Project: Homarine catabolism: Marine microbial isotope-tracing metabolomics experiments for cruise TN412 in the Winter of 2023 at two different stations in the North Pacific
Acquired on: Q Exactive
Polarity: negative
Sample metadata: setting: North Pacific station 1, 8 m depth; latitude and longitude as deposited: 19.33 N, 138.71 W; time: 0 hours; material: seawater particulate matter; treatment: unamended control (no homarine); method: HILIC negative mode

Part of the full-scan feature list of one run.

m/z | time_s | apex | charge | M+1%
232.962 | 1271 | 3.1e4 | - | -
262.908 | 1272 | 5.0e4 | - | -
300.905 | 1272 | 4.8e4 | - | -
237.124 | 1272 | 4.0e4 | - | -
74.993 | 1273 | 9.6e4 | - | -
111.936 | 1273 | 4.2e4 | - | -
284.268 | 1273 | 3.2e4 | - | -
95.979 | 1273 | 3.5e4 | - | -
82.960 | 1274 | 3.3e4 | - | -
294.904 | 1275 | 2.6e4 | - | -
220.948 | 1279 | 3.8e4 | - | -
138.940 | 1279 | 3.2e4 | - | -
61.017 | 1280 | 9.0e4 | - | -
144.975 | 1280 | 4.3e4 | - | -
61.009 | 1281 | 6.0e4 | - | -
198.966 | 1281 | 3.1e4 | - | -
101.023 | 1283 | 1.6e5 | - | -
92.049 | 1284 | 1.8e5 | - | -
154.959 | 1284 | 1.5e5 | - | -
82.040 | 1284 | 6.5e4 | - | -
199.170 | 1284 | 4.3e4 | - | -
96.008 | 1284 | 4.3e4 | - | -
97.040 | 1284 | 4.2e4 | - | -
124.061 | 1284 | 2.7e4 | - | -
93.033 | 1285 | 2.1e5 | - | -
214.080 | 1285 | 2.0e5 | - | -
210.059 | 1285 | 1.8e5 | - | -
141.001 | 1285 | 1.2e5 | - | -
61.027 | 1285 | 7.8e4 | - | -
112.014 | 1285 | 6.0e4 | - | -
228.070 | 1285 | 5.4e4 | - | -
71.013 | 1285 | 5.3e4 | - | -
114.019 | 1285 | 5.0e4 | - | -
158.016 | 1285 | 4.3e4 | - | -
171.067 | 1285 | 4.0e4 | - | -
82.960 | 1285 | 3.8e4 | - | -
87.019 | 1285 | 3.8e4 | - | -
74.993 | 1286 | 9.4e4 | - | -
112.998 | 1286 | 8.4e4 | - | -
138.066 | 1286 | 3.0e4 | - | -
115.039 | 1287 | 1.1e5 | - | -
68.024 | 1287 | 7.4e4 | - | -
170.027 | 1288 | 3.8e4 | - | -
212.877 | 1289 | 4.5e4 | - | -
151.039 | 1289 | 3.8e4 | - | -
237.124 | 1289 | 3.6e4 | - | -
61.115 | 1289 | 2.0e5 | - | -
211.277 | 1289 | 4.9e4 | - | -
72.008 | 1289 | 4.6e4 | - | -
99.008 | 1289 | 3.3e4 | - | -
224.930 | 1290 | 4.1e4 | - | -
80.916 | 1290 | 3.8e4 | - | -
228.940 | 1290 | 3.5e4 | - | -
212.132 | 1291 | 5.4e4 | - | -
65.013 | 1292 | 2.1e5 | - | -
98.024 | 1292 | 1.3e5 | - | -
136.051 | 1292 | 1.2e5 | - | -
148.051 | 1292 | 1.1e5 | - | -
107.024 | 1292 | 7.5e4 | - | -
82.040 | 1292 | 6.7e4 | - | -
212.017 | 1292 | 6.4e4 | - | -
159.067 | 1292 | 6.2e4 | - | -
157.051 | 1292 | 5.8e4 | - | -
93.008 | 1292 | 5.8e4 | - | -
137.035 | 1292 | 4.3e4 | - | -
157.011 | 1293 | 5.9e4 | - | -
99.019 | 1293 | 4.3e4 | - | -
111.019 | 1293 | 4.3e4 | - | -
256.236 | 1293 | 3.7e4 | - | -
184.937 | 1294 | 2.2e5 | - | -
234.957 | 1294 | 5.1e4 | - | -
61.027 | 1295 | 7.9e4 | - | -
148.112 | 1295 | 5.8e4 | - | -
96.008 | 1295 | 5.0e4 | - | -
131.035 | 1296 | 5.6e4 | - | -
260.937 | 1296 | 5.2e4 | - | -
111.055 | 1296 | 4.6e4 | - | -
227.057 | 1296 | 4.0e4 | - | -
199.170 | 1297 | 4.7e4 | - | -
172.970 | 1299 | 2.0e5 | - | -
124.051 | 1299 | 5.8e4 | - | -
100.003 | 1299 | 3.3e4 | - | -
108.019 | 1300 | 5.6e4 | - | -
124.062 | 1300 | 3.4e4 | - | -
61.017 | 1301 | 1.1e5 | - | -
65.997 | 1301 | 7.8e4 | - | -
150.066 | 1301 | 5.9e4 | - | -
97.040 | 1301 | 4.8e4 | - | -
84.019 | 1301 | 3.5e4 | - | -
186.933 | 1302 | 9.2e4 | - | -
178.975 | 1302 | 4.1e4 | - | -
111.019 | 1302 | 3.5e4 | - | -
68.013 | 1303 | 2.1e5 | - | -
92.024 | 1303 | 1.5e5 | - | -
122.035 | 1303 | 1.3e5 | - | -
95.024 | 1303 | 1.3e5 | - | -
82.029 | 1303 | 1.0e5 | - | -
134.035 | 1303 | 9.9e4 | - | -
66.008 | 1303 | 8.1e4 | - | -
110.035 | 1303 | 6.7e4 | - | -
121.040 | 1303 | 6.0e4 | - | -
133.051 | 1303 | 5.2e4 | - | -
119.024 | 1303 | 4.8e4 | - | -
111.936 | 1303 | 4.6e4 | - | -
157.051 | 1303 | 4.2e4 | - | -
140.046 | 1303 | 4.1e4 | - | -
146.024 | 1303 | 3.8e4 | - | -
145.051 | 1303 | 1.2e5 | - | -
61.036 | 1303 | 9.8e4 | - | -
228.940 | 1303 | 3.8e4 | - | -
118.040 | 1304 | 8.5e4 | - | -
131.035 | 1304 | 8.5e4 | - | -
121.051 | 1304 | 8.5e4 | - | -
137.035 | 1304 | 5.2e4 | - | -
175.062 | 1304 | 5.1e4 | - | -
189.078 | 1304 | 4.9e4 | - | -
94.029 | 1304 | 4.6e4 | - | -
276.901 | 1304 | 3.9e4 | - | -
78.918 | 1305 | 3.5e4 | - | -
144.975 | 1305 | 3.5e4 | - | -
91.039 | 1305 | 2.5e4 | - | -
180.958 | 1306 | 3.8e4 | - | -
124.015 | 1306 | 2.4e4 | - | -
130.040 | 1307 | 8.2e4 | - | -
90.009 | 1307 | 7.7e4 | - | -
171.067 | 1307 | 6.6e4 | - | -
234.945 | 1307 | 6.6e4 | - | -
169.098 | 1307 | 4.2e4 | - | -
260.936 | 1307 | 4.0e4 | - | -
156.939 | 1307 | 3.5e4 | - | -
226.903 | 1307 | 3.3e4 | - | -
300.905 | 1307 | 3.2e4 | - | -
139.937 | 1308 | 5.6e4 | - | -
262.907 | 1308 | 4.3e4 | - | -
100.984 | 1309 | 1.9e5 | - | -
212.975 | 1309 | 3.6e4 | - | -
337.906 | 1310 | 2.6e4 | - | -
74.024 | 1311 | 8.0e4 | - | -
232.962 | 1313 | 4.5e4 | - | -
120.988 | 1313 | 3.8e4 | - | -
115.003 | 1313 | 3.6e4 | - | -
61.027 | 1314 | 7.4e4 | - | -
143.070 | 1314 | 4.1e4 | - | -
80.916 | 1314 | 4.1e4 | - | -
96.996 | 1314 | 2.7e4 | - | -
98.024 | 1315 | 9.4e4 | - | -
105.045 | 1315 | 8.6e4 | - | -
163.062 | 1315 | 8.5e4 | - | -
132.056 | 1316 | 1.8e5 | - | -
109.941 | 1316 | 8.7e4 | - | -
122.035 | 1316 | 7.1e4 | - | -
237.124 | 1316 | 4.4e4 | - | -
61.008 | 1316 | 3.9e4 | - | -
125.035 | 1316 | 3.4e4 | - | -
249.970 | 1317 | 4.1e4 | - | -
146.024 | 1317 | 3.7e4 | - | -
227.057 | 1317 | 3.0e4 | - | -
71.013 | 1318 | 5.0e4 | - | -
114.019 | 1318 | 3.6e4 | - | -
76.981 | 1318 | 3.5e4 | - | -
165.019 | 1318 | 2.9e4 | - | -
124.060 | 1318 | 2.7e4 | - | -
283.629 | 1319 | 4.1e4 | - | -
212.877 | 1319 | 3.7e4 | - | -
140.965 | 1321 | 3.0e4 | - | -
96.996 | 1324 | 3.1e4 | - | -
111.019 | 1324 | 2.5e4 | - | -
156.939 | 1325 | 2.7e4 | - | -
224.930 | 1325 | 2.4e4 | - | -
61.027 | 1326 | 6.8e4 | - | -
180.957 | 1326 | 3.7e4 | - | -
72.008 | 1326 | 3.1e4 | - | -
292.917 | 1326 | 3.0e4 | - | -
157.011 | 1327 | 4.1e4 | - | -
90.009 | 1327 | 3.6e4 | - | -
99.019 | 1327 | 3.2e4 | - | -
96.008 | 1327 | 2.8e4 | - | -
268.933 | 1327 | 2.6e4 | - | -
144.975 | 1328 | 5.0e4 | - | -
256.236 | 1328 | 3.6e4 | - | -
198.954 | 1328 | 2.9e4 | - | -
93.008 | 1329 | 3.6e4 | - | -
107.024 | 1329 | 3.3e4 | - | -
117.928 | 1329 | 2.9e4 | - | -
97.040 | 1329 | 2.6e4 | - | -
80.011 | 1330 | 5.1e4 | - | -
87.019 | 1330 | 3.2e4 | - | -
136.948 | 1330 | 3.2e4 | - | -
260.936 | 1331 | 4.4e4 | - | -
146.024 | 1331 | 3.1e4 | - | -
232.962 | 1331 | 2.7e4 | - | -
214.081 | 1334 | 1.6e5 | - | -
61.027 | 1335 | 8.1e4 | - | -
98.966 | 1335 | 5.0e4 | - | -
114.019 | 1335 | 2.5e4 | - | -
283.629 | 1339 | 3.7e4 | - | -
61.009 | 1340 | 5.6e4 | - | -
141.001 | 1341 | 9.8e4 | - | -
180.958 | 1341 | 3.9e4 | - | -
328.879 | 1341 | 3.2e4 | - | -
